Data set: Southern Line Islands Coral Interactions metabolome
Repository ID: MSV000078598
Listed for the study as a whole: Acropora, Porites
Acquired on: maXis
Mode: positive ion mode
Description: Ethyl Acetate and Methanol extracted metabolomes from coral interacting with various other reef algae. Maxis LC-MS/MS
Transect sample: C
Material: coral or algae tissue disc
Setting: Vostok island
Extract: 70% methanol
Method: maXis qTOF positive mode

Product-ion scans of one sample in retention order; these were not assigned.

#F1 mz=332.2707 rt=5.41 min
mz,intensity
115.071,430
123.084,570
136.105,386
136.948,403
139.093,456
149.047,456
181.075,394
208.122,754
260.240,999
332.272,710

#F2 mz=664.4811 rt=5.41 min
mz,intensity
175.138,150
311.199,119
437.258,999
437.334,117
438.257,226
439.265,145
453.227,106
468.899,117
544.277,109
552.901,114

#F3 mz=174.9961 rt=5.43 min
mz,intensity
103.070,394
106.974,535
116.951,424
128.078,454
138.043,434
138.970,999
157.001,596
162.943,565
170.980,474
174.999,444

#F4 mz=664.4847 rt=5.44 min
mz,intensity
154.993,108
219.166,124
220.059,108
270.139,113
437.260,999
437.326,127
438.263,505
439.261,319
512.008,113
578.076,143

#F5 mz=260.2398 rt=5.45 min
mz,intensity
123.088,323
128.042,278
136.097,999
137.106,293
148.096,267
163.159,252
176.130,247
178.936,257
217.102,303
244.972,272

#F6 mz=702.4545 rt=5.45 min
mz,intensity
245.258,288
261.069,454
262.291,999
264.310,723
280.300,975
282.195,251
437.257,515
551.017,251
568.858,368
692.946,288

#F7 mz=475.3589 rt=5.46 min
mz,intensity
130.050,236
194.115,212
210.048,246
230.960,236
250.213,999
251.215,236
333.219,227
409.394,285
429.337,319
475.358,517

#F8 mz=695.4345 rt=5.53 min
mz,intensity
160.092,263
178.125,274
261.243,263
276.311,236
376.178,295
438.256,398
453.242,403
467.155,269
494.713,311
695.437,999

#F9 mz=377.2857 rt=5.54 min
mz,intensity
135.018,566
232.963,477
267.248,398
298.129,407
300.239,999
300.276,513
301.244,469
318.261,937
321.251,442
338.926,398

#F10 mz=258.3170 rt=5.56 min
mz,intensity
112.103,923
119.107,923
123.087,923
125.004,867
127.038,999
172.966,961
185.150,886
198.953,923
200.949,886
256.242,980

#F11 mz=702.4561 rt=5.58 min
mz,intensity
261.077,298
262.290,999
263.295,319
264.313,330
280.309,643
284.336,345
437.261,755
438.255,388
622.684,324
699.466,553

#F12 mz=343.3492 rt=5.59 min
mz,intensity
156.138,354
173.126,340
187.179,390
219.118,425
219.210,376
240.074,354
240.269,999
261.916,397
272.280,468
341.253,390
